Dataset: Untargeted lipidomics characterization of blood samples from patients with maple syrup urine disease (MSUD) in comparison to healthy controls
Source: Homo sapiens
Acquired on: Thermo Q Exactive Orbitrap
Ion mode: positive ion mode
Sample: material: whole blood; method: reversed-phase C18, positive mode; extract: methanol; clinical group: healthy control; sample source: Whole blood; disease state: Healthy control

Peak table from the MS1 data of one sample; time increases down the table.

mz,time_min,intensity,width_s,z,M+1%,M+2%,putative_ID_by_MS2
562.763,0.28,3.6e5,5,-,-,-,
256.983,0.28,3.6e5,5,-,-,-,
210.873,0.28,3.5e5,6,-,-,-,
492.826,0.28,3.4e5,5,-,-,-,
526.912,0.28,3.4e5,5,-,-,-,
408.824,0.28,3.4e5,6,-,-,-,
180.966,0.28,3.3e5,5,-,-,-,
500.896,0.28,3.2e5,5,-,-,-,
574.829,0.28,3.2e5,5,-,-,-,
832.816,0.28,3.2e5,5,-,-,-,
136.940,0.30,3.6e7,6,1,2,15,
316.920,0.30,3.2e7,7,1,7,21,
234.917,0.30,2.3e7,6,1,5,22,
218.943,0.30,2.2e7,7,1,4,16,
332.894,0.30,2.0e7,6,1,7,29,
300.946,0.30,1.8e7,7,1,7,15,
414.897,0.30,1.2e7,6,1,9,27,
398.923,0.30,1.1e7,7,1,8,21,
496.900,0.30,8.7e6,6,1,12,28,
512.875,0.30,7.8e6,6,1,11,35,
480.927,0.30,6.0e6,6,1,11,20,
594.877,0.30,6.0e6,5,1,13,36,
176.875,0.30,5.6e6,5,-,-,-,
610.851,0.30,4.9e6,6,1,14,45,
578.904,0.30,4.4e6,5,1,14,28,
430.871,0.30,3.2e6,6,-,-,-,
528.848,0.30,3.2e6,6,1,12,47,
676.880,0.30,2.9e6,5,1,16,35,
692.854,0.30,2.7e6,6,-,-,-,
160.901,0.30,2.5e6,6,-,-,-,
626.825,0.30,2.2e6,5,1,13,50,
562.930,0.30,2.1e6,6,1,14,23,
708.828,0.30,2.0e6,5,-,-,-,
774.857,0.30,1.7e6,5,-,-,-,
660.906,0.30,1.4e6,5,-,-,-,
694.852,0.30,1.4e6,5,1,12,-,
790.831,0.30,1.4e6,5,1,21,67,
178.873,0.30,1.2e6,5,-,-,-,
758.883,0.30,1.2e6,5,1,14,32,
432.869,0.30,1.1e6,6,-,-,-,
710.826,0.30,1.1e6,5,-,-,-,
340.881,0.30,9.2e5,5,-,-,-,
872.834,0.30,9.0e5,5,1,19,-,
806.804,0.30,8.7e5,5,-,-,-,
356.855,0.30,8.5e5,5,-,-,-,
856.860,0.30,7.7e5,5,-,-,-,
888.807,0.30,7.0e5,4,-,-,-,
776.855,0.30,6.9e5,6,-,-,-,
684.783,0.30,6.9e5,5,-,-,-,
438.858,0.30,6.7e5,5,-,-,-,
336.890,0.30,6.3e5,6,-,-,-,
290.884,0.30,6.3e5,5,-,-,-,
602.781,0.30,5.9e5,5,-,-,-,
644.932,0.30,5.6e5,6,-,-,-,
506.802,0.30,5.6e5,5,-,-,-,
454.832,0.30,5.5e5,5,-,-,-,
324.907,0.30,5.4e5,5,-,-,-,
536.836,0.30,5.2e5,5,-,-,-,
890.807,0.30,5.0e5,4,-,-,-,
970.811,0.30,5.0e5,4,-,-,-,
662.905,0.30,5.0e5,5,-,-,-,
742.909,0.30,4.9e5,6,-,-,-,
249.079,0.30,4.7e5,6,-,-,-,
604.779,0.30,4.7e5,5,-,-,-,
320.916,0.30,4.6e5,6,-,-,-,
228.150,0.30,4.6e5,5,-,-,-,
808.803,0.30,4.3e5,4,-,-,-,
162.900,0.30,4.3e5,5,-,-,-,
418.893,0.30,4.2e5,5,-,-,-,
954.837,0.30,3.9e5,5,-,-,-,
516.870,0.30,3.9e5,6,-,-,-,
650.786,0.30,3.8e5,4,-,-,-,
520.862,0.30,3.8e5,5,-,-,-,
840.886,0.30,3.8e5,5,-,-,-,
598.874,0.30,3.7e5,4,-,-,-,
238.913,0.30,3.7e5,6,-,-,-,
850.788,0.30,3.5e5,5,-,-,-,
392.832,0.30,3.4e5,7,-,-,-,
342.879,0.30,3.4e5,7,-,-,-,
302.905,0.30,3.3e5,6,-,-,-,
986.785,0.30,3.3e5,4,-,-,-,
726.800,0.30,3.3e5,4,-,-,-,
904.781,0.30,3.3e5,4,-,-,-,
782.760,0.30,3.2e5,5,-,-,-,
283.050,0.34,4.4e6,4,1,13,14,
267.076,0.34,1.5e6,4,-,-,-,
365.053,0.34,7.4e5,4,-,-,-,
381.027,0.34,6.5e5,4,-,-,-,
298.178,0.34,5.9e5,5,-,-,-,
223.025,0.34,4.4e5,9,-,-,-,
278.952,0.37,3.5e5,11,-,-,-,
351.193,0.39,3.2e5,5,-,-,-,
421.199,0.43,9.2e5,8,1,23,5,
409.272,0.45,4.8e5,27,-,-,-,
147.113,0.45,3.6e5,24,-,-,-,
286.144,0.45,3.2e5,5,1,20,-,
275.039,0.49,7.8e5,8,1,18,64,
306.081,0.49,3.2e5,7,1,26,60,
269.129,0.49,3.1e5,8,1,17,-,
432.238,0.52,5.4e5,13,1,27,5,
233.079,0.52,3.4e5,27,1,10,8,
453.167,0.54,1.1e7,12,1,26,6,
473.265,0.54,7.0e5,12,1,28,5,
381.251,0.54,3.1e5,5,-,-,-,
387.193,0.60,6.4e5,7,1,21,-,
425.149,0.60,4.0e5,5,1,23,-,
415.212,0.62,6.0e6,9,1,27,4,
437.194,0.62,3.6e5,9,1,27,-,
225.108,0.69,4.3e5,72,-,-,-,
184.082,0.71,6.3e5,100,1,5,14,
165.051,0.71,4.9e5,62,1,11,-,
616.177,0.84,2.6e6,34,1,42,9,
676.234,0.84,7.5e5,23,1,44,11,
372.311,0.88,9.9e5,5,1,23,-,
380.256,0.99,2.3e6,7,1,21,3,SPBP 18:1;O2; C18H38NO5P [M+H]+
468.309,0.99,1.1e6,5,1,25,-,LPC 14:0; C22H46NO7P [M+H]+
398.327,1.01,6.4e5,7,1,23,-,C23H44NO4+
382.272,1.12,1.2e6,7,1,19,3,
494.324,1.12,7.1e5,8,1,29,5,
424.342,1.17,8.3e6,5,1,27,4,C25H46NO4+
448.342,1.17,4.8e5,5,1,27,-,C27H46NO4+
244.139,1.17,4.7e5,130,-,-,-,
568.340,1.19,4.1e5,5,1,32,-,
393.240,1.19,3.3e5,5,-,-,-,C19H38O6P+
482.324,1.21,9.5e5,5,1,26,-,
524.298,1.21,5.8e5,8,1,28,-,
520.340,1.23,1.9e7,5,1,29,5,
544.340,1.23,2.3e6,5,1,33,6,LPC 20:4; C28H50NO7P [M+H]+
558.296,1.23,1.0e6,5,1,30,8,
542.322,1.23,8.6e5,5,1,27,-,
526.292,1.23,7.2e5,7,1,30,-,
502.293,1.28,4.6e6,5,1,27,5,
478.293,1.30,2.5e6,5,1,24,4,
400.342,1.32,2.0e7,5,1,26,4,C23H46NO4+
450.358,1.32,7.5e5,5,1,30,-,C27H48NO4+
528.308,1.36,4.9e5,6,1,28,-,
1095.628,1.36,3.4e5,6,1,62,25,
548.317,1.36,3.1e5,5,2,64,-,
546.355,1.38,1.7e6,5,1,31,6,
496.339,1.41,1.3e8,5,1,27,5,
518.321,1.41,5.4e6,5,1,27,-,
534.295,1.41,3.6e6,5,1,25,7,
554.392,1.41,2.3e6,5,1,29,-,
578.329,1.41,3.5e5,5,1,45,-,
448.339,1.41,3.3e5,5,1,27,-,
426.357,1.43,3.7e7,5,1,28,5,C25H48NO4+
504.308,1.43,6.4e5,5,1,27,-,
526.314,1.45,2.0e7,5,1,27,-,
454.292,1.45,1.6e7,4,1,23,4,
414.358,1.45,9.8e5,8,1,27,-,CAR 17:0; C24H47NO4 [M+H]+
601.334,1.45,7.7e5,4,-,-,-,
548.296,1.45,5.5e5,5,1,27,-,
583.323,1.45,5.2e5,4,-,-,-,
341.305,1.45,5.1e5,5,1,20,-,
610.334,1.45,4.8e5,5,-,-,-,
594.376,1.45,4.5e5,5,1,30,-,C29H57NO9P+
624.350,1.47,1.3e6,5,1,34,-,
476.274,1.47,3.4e5,4,-,-,-,
522.355,1.49,1.4e7,5,1,29,6,
544.337,1.49,6.7e5,5,1,28,-,LPC 18:1; C26H52NO7P [M+Na]+
560.311,1.49,5.7e5,5,1,28,-,C26H52KNO7P+
464.314,1.49,5.0e5,5,1,29,-,
452.374,1.51,9.4e5,4,1,29,-,C27H50NO4+
614.484,1.51,3.1e5,17,1,32,-,
480.309,1.53,1.1e7,5,1,26,4,
570.457,1.53,3.9e5,18,1,30,6,
502.291,1.53,3.2e5,5,1,25,-,
482.361,1.56,3.3e6,5,-,-,-,C24H53NO6P+
530.324,1.56,1.5e6,5,1,30,9,LPE 22:4; C27H48NO7P [M+H]+
526.431,1.56,4.5e5,21,1,28,-,
652.382,1.56,3.6e5,7,1,33,-,
636.423,1.56,3.6e5,5,1,30,-,
510.356,1.58,1.6e6,7,1,27,4,
548.371,1.58,3.3e5,5,1,31,-,
440.315,1.60,1.1e6,4,-,-,-,
438.298,1.62,7.0e6,4,1,23,-,
508.377,1.62,1.4e6,4,1,28,-,
650.439,1.62,9.3e5,5,-,-,-,
330.337,1.67,4.6e6,5,1,22,-,C20H44NO2+
428.373,1.69,1.7e7,5,1,28,-,
464.314,1.69,2.6e6,5,1,25,-,
589.327,1.69,6.0e5,4,1,37,-,
618.379,1.69,3.1e5,5,-,-,-,
524.371,1.75,8.8e7,5,1,30,5,
546.353,1.75,1.5e7,5,1,29,5,
562.327,1.75,4.9e6,5,1,28,-,
582.424,1.75,3.1e6,5,-,-,-,
454.389,1.75,1.8e6,4,1,28,-,CAR 20:1; C27H51NO4 [M+H]+
622.407,1.75,7.5e5,4,-,-,-,C31H61NO9P [M]+
452.313,1.77,4.7e5,6,1,24,-,
482.324,1.80,9.8e6,5,1,26,5,
550.387,1.80,5.3e5,5,1,31,-,LPC 20:1; C28H56NO7P [M+H]+
876.523,1.82,8.5e5,8,1,48,23,
430.389,1.82,3.9e5,7,1,27,-,
808.569,1.82,3.3e5,5,-,-,-,
654.332,1.86,1.1e7,4,1,37,-,
695.358,1.86,5.1e6,4,1,39,-,
637.305,1.86,3.5e6,4,-,-,-,
724.410,1.86,3.2e6,4,1,42,-,
738.425,1.86,1.3e6,4,-,-,-,
